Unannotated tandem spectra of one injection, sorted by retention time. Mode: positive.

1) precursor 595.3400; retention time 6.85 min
63.9980 3
64.0017 7
480.2161 17
481.2193 4
494.2315 6
495.2405 30
496.2471 19
497.2522 3
511.2714 65
512.2739 14
513.2392 9
529.2826 100
530.2863 21
531.2981 42
532.3012 11
571.3266 4

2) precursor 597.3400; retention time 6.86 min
63.9669 25
81.0703 3
89.0600 4
95.0860 7
450.2362 3
451.2289 6
481.2203 8
482.2134 17
495.2379 6
496.2420 23
497.2377 33
498.2453 19
499.2468 4
512.2744 28
513.2679 73
514.2698 18
515.2538 9
529.2797 7
530.2849 41
531.2791 100
532.2917 33
533.2947 47
534.2947 11

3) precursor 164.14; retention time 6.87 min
72.9377 19
90.9481 9
107.0858 3
113.9639 80
131.9742 25
164.1433 100

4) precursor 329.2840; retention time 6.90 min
55.0547 14
57.0706 22
67.0547 18
69.0705 41
75.0267 27
81.0703 91
83.0860 18
93.0371 43
93.0702 41
95.0859 100
105.0702 33
107.0858 68
109.1014 81
113.0962 18
119.0857 49
121.1013 74
123.1170 38
133.1012 53
135.1168 74
145.1013 29
147.1168 69
149.1326 44
159.1170 30
161.1325 46
163.1479 30
173.1324 33
175.1481 50
177.1635 19
187.1480 43
189.1636 45
201.1639 29
203.1792 27
215.1788 20
271.2425 15
311.2743 23
329.2820 24

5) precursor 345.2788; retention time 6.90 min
67.0548 10
69.0704 43
71.0496 18
81.0704 82
83.0496 26
83.0860 23
85.0652 18
93.0701 71
95.0859 92
99.0444 24
105.0703 43
107.0858 100
109.0650 21
109.1014 85
119.0855 57
121.1014 99
123.0804 10
123.1173 36
125.0963 22
133.1012 50
135.1169 63
137.0962 11
145.1010 39
147.1168 56
149.1324 42
151.1113 10
159.1168 56
161.1324 60
163.1484 27
171.1174 10
173.1334 33
175.1485 34
187.1485 30
189.1632 20
201.1644 36
217.1944 17

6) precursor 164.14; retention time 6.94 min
72.9376 20
90.9480 9
107.0857 3
113.9638 81
131.9742 23
164.1432 100

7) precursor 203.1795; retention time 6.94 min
67.0547 3
69.0704 15
81.0703 25
83.0857 4
84.9601 7
91.0545 3
93.0703 7
95.0858 26
105.0701 27
107.0857 17
109.1013 18
111.9686 3
112.9667 3
116.9519 3
119.0856 22
121.1012 18
123.1169 4
133.1011 45
134.1042 4
135.1162 4
145.1011 5
146.1050 3
147.1167 81
148.1200 7
159.1165 4
160.1245 9
161.1324 26
175.1478 4
203.1793 100

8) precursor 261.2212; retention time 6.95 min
57.0705 16
64.0347 49
67.0548 17
69.0705 51
81.0704 64
83.0860 20
85.0653 15
93.0703 45
95.0859 79
105.0700 50
107.0859 51
109.0648 25
109.1016 53
119.0856 58
121.1014 59
123.1170 22
131.0857 23
133.1011 39
135.1169 38
145.1008 31
147.1167 55
149.0962 15
149.1325 33
159.1167 34
161.1323 47
163.1481 21
173.1324 49
177.1638 17
187.1476 50
192.9620 44
193.9686 18
201.1633 24
203.1793 91
215.1794 24
243.2108 100
261.2211 70

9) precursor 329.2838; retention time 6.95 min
55.0549 15
57.0705 16
67.0548 15
69.0705 42
75.0267 34
81.0703 100
83.0860 18
93.0369 47
93.0702 51
95.0859 93
105.0702 31
107.0857 66
109.1014 58
119.0856 44
121.1013 66
123.1169 31
131.0858 15
133.1012 55
135.1167 44
145.1009 24
147.1168 51
149.1324 35
159.1166 35
161.1322 47
163.1477 23
173.1320 24
175.1483 28
177.1638 17
187.1483 24
189.1640 18
199.1482 14
201.1636 22
203.1795 28
215.1794 20
271.2415 24
311.2713 25

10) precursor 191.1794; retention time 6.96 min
55.0549 6
57.0705 5
67.0547 4
69.0705 24
79.0546 4
81.0703 12
83.0859 13
93.0703 20
95.0859 68
96.0892 3
97.1015 12
105.0698 3
107.0858 39
108.0891 3
109.1014 36
111.1171 3
121.1013 69
122.1046 4
123.1170 6
131.0856 2
133.1012 5
135.1168 67
136.1201 6
145.1011 2
149.1324 18
163.0273 3
191.1793 100

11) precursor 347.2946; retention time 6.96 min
55.0549 19
57.0705 10
67.0550 21
69.0704 31
71.0496 7
79.0546 8
81.0704 78
83.0494 8
83.0860 58
91.0545 8
93.0703 43
95.0859 100
97.1015 64
105.0702 18
107.0858 57
109.0650 9
109.1014 95
111.1170 8
119.0855 15
121.1012 69
123.1169 86
125.0962 9
131.0855 8
133.1012 39
135.1170 15
137.1326 7
139.1117 8
145.1011 9
147.1166 16
149.1325 12
151.1119 19
159.1167 8
161.1329 14
173.1326 8
187.1481 8
189.1639 13

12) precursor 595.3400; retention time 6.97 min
64.0033 11
245.0462 5
261.0779 11
262.0855 22
263.0925 6
271.0733 4
273.0890 4
277.1093 5
280.0966 23
281.1048 12
294.0759 42
418.1809 4
433.2007 5
436.2257 5
447.2172 6
449.2341 26
450.2417 19
451.2509 25
452.2573 5
463.2512 12
465.2667 63
466.2697 15
467.2826 100
468.2855 22
483.2816 5
491.2566 15
495.2890 4
496.2450 4
511.2717 19
512.2740 4
513.2904 5
515.2653 4
529.2847 11
530.2877 4
531.2980 33
532.3020 7

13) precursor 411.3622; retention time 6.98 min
67.0547 8
69.0704 13
81.0703 42
83.0860 11
93.0702 27
95.0858 86
97.1014 6
105.0701 15
107.0857 64
109.1013 48
119.0856 25
121.1013 58
123.1169 21
133.1011 23
135.1167 41
137.1323 9
145.1015 8
147.1167 20
149.1323 58
159.1168 10
161.1324 27
163.1480 100
164.1513 9
173.1325 8
175.1480 31
177.1637 42
179.1432 7
187.1478 18
189.1636 45
191.1791 22
201.1635 10
203.1793 40
215.1790 8
217.1945 8
231.2102 14
411.3623 17

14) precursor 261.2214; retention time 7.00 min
69.0705 43
71.0497 18
81.0704 35
83.0860 17
85.0653 11
93.0703 27
95.0859 54
97.1016 14
105.0701 27
107.0858 43
109.0650 47
109.1014 50
119.0857 40
121.1014 40
123.0806 12
123.1169 23
133.1011 30
135.1169 25
137.0960 25
145.1011 28
147.1168 38
149.1323 18
159.1169 29
161.1324 33
163.1118 13
165.1274 11
173.1326 34
175.1482 14
176.1516 13
187.1483 29
201.1641 12
203.1796 38
215.1794 100
216.1826 14
243.2110 45
261.2211 60

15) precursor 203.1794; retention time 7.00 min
55.0550 5
57.0705 3
64.0775 5
67.0548 4
69.0705 12
79.0547 2
81.0704 20
83.0861 5
84.9601 3
91.0546 5
93.0704 6
95.0859 42
96.0893 2
105.0702 27
107.0858 20
109.1014 30
110.1047 2
119.0857 36
120.0887 3
121.1013 17
123.1169 6
133.1012 55
134.1044 5
135.1167 4
145.1010 4
147.1168 68
148.1199 6
159.1169 3
160.1237 3
161.1325 31
162.1360 2
174.1398 2
175.1480 9
203.1794 100

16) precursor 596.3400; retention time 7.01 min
89.0601 15
245.0460 16
245.0838 11
261.0782 24
262.0851 36
263.0956 12
264.0782 8
271.0742 5
279.0892 8
280.0962 30
281.1039 25
282.0924 7
283.0988 7
294.0757 67
295.0787 15
296.0710 16
432.1953 14
433.1989 9
434.2058 9
436.2253 8
447.2191 12
448.2232 10
449.2344 69
450.2386 46
451.2418 46
452.2530 17
453.2479 13
463.2502 11
464.2527 6
465.2668 38
466.2689 24
467.2817 100
468.2856 56
469.2781 50
515.2673 7
531.2985 6

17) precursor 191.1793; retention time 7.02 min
55.0549 6
57.0705 4
67.0548 3
69.0705 23
79.0547 4
81.0704 11
83.0860 15
93.0703 19
95.0859 74
96.0892 3
97.1016 9
107.0858 36
109.1014 36
121.1013 71
122.1046 5
123.1168 7
133.1012 2
135.1168 64
136.1203 6
149.1323 16
163.1480 3
191.1794 100

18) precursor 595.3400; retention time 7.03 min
245.0467 10
245.0834 7
261.0780 18
262.0854 23
263.0928 10
271.0742 4
277.1096 5
279.0890 5
280.0969 25
281.1048 16
290.0926 5
291.0992 3
294.0758 43
295.0796 3
397.2033 4
432.1956 12
434.2121 7
436.2273 7
447.2179 11
449.2349 71
450.2407 22
451.2509 27
452.2558 7
453.2647 3
463.2508 11
465.2673 34
466.2703 8
467.2825 100
468.2866 20
469.2587 5
515.2674 5
531.2968 4

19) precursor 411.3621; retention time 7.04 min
67.0547 9
69.0703 11
81.0703 32
83.0858 7
93.0702 22
95.0858 100
97.1014 6
105.0700 12
107.0857 56
109.1013 45
119.0856 23
121.1012 49
123.1168 20
133.1012 20
135.1167 37
137.1323 6
145.1009 7
147.1168 17
149.1323 42
159.1167 7
161.1325 23
163.1479 73
164.1513 7
173.1328 8
175.1481 26
177.1635 22
179.1427 7
187.1478 17
189.1636 38
191.1788 14
201.1641 10
203.1793 26
215.1793 5
217.1948 6
231.2104 8
411.3629 8

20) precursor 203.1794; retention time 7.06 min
55.0548 4
57.0704 3
67.0549 6
69.0704 16
81.0703 30
83.0859 6
84.9599 6
91.0545 5
93.0702 9
95.0858 38
105.0701 30
107.0857 23
109.1013 42
110.1045 3
111.9686 4
112.9668 4
116.9516 3
119.0856 33
121.1013 21
123.1168 8
133.1011 54
134.1043 5
135.1170 5
145.1011 6
147.1167 90
148.1198 7
159.1166 4
160.1247 7
161.1322 31
162.1356 4
175.1480 7
203.1792 100

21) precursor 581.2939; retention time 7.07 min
64.0128 14
81.0702 4
83.0495 3
95.0860 7
151.0364 4
211.0573 17
219.1356 4
247.1667 100
248.1699 9
249.0728 4
251.0884 6
275.1616 4
277.1770 14
311.1095 4
461.2522 12

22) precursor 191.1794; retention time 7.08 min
55.0548 6
57.0704 5
67.0548 4
69.0704 30
79.0544 4
81.0703 12
83.0860 14
93.0702 24
95.0859 76
97.1013 12
105.0700 5
107.0857 46
109.1014 45
121.1013 87
122.1046 4
123.1167 10
131.0855 4
133.1010 8
135.1168 71
149.1323 23
163.0277 7
173.1325 5
191.1794 100

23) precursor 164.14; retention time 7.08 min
72.9377 19
90.9481 7
107.0857 3
113.9639 72
131.9742 22
164.1433 100

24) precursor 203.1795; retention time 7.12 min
55.0549 5
67.0549 5
69.0704 16
79.0546 4
81.0703 47
83.0859 6
84.9600 4
91.0545 7
93.0702 11
95.0858 49
105.0701 37
107.0857 23
109.1014 44
111.9683 4
112.9667 4
119.0856 36
121.1013 22
123.1168 9
133.1011 48
134.1045 3
135.1170 5
145.1012 4
147.1167 100
148.1199 8
159.1168 5
160.1241 7
161.1323 29
175.1483 6
178.9846 3
203.1793 99

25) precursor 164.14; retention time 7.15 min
72.9377 20
90.9481 9
107.0858 2
113.9639 80
131.9743 24
164.1433 100

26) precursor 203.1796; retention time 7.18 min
55.0548 6
57.0704 3
67.0548 8
69.0704 17
79.0546 4
81.0703 34
83.0859 6
84.9601 4
91.0544 10
93.0702 14
95.0858 61
96.0891 4
105.0701 45
106.0733 4
107.0856 31
109.1013 56
110.1046 4
111.9686 6
112.9667 4
116.9518 4
119.0855 42
121.1012 25
123.1168 15
133.1011 52
134.1047 4
135.1165 7
145.1010 5
147.1166 100
148.1199 8
160.1243 6
161.1323 32
162.1355 3
175.1480 9
178.9847 4
203.1792 94

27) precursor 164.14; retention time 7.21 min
72.9376 22
90.9480 9
113.9637 85
131.9741 26
164.1431 100

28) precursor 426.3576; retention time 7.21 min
55.0549 11
57.0706 3
69.0704 18
74.0240 3
81.0702 5
95.0858 7
96.0810 100
97.0844 4
107.0857 3
109.1014 5
114.0915 7
135.1167 3
142.0861 77
143.0897 3
160.0966 11

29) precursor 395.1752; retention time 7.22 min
57.0705 5
69.0704 3
81.0704 4
89.0601 5
95.0859 4
98.0967 100
99.1001 4
182.1538 17
311.1169 57
312.1197 8
395.1751 3

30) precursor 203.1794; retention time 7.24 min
55.0550 5
67.0547 6
69.0704 13
79.0547 3
81.0703 31
83.0859 6
84.9600 3
91.0545 7
93.0702 10
95.0858 54
96.0892 3
105.0701 46
107.0857 28
109.1014 59
110.1046 4
111.9686 6
112.9666 5
116.9519 3
119.0856 45
120.0888 3
121.1012 24
123.1168 14
129.9788 3
133.1011 50
134.1042 5
135.1166 7
145.1012 7
147.1167 92
148.1199 8
159.1169 4
160.1240 5
161.1324 29
175.1483 9
203.1793 100

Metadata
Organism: Euphorbiaceae
Mass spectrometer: Q-Exactive Plus
Preparation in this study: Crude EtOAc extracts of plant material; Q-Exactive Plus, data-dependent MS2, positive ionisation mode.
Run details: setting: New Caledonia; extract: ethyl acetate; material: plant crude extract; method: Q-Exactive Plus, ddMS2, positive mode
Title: New Caledonian Euphorbiaceae part1
Tags: euphorbiaceae, new-caledonia
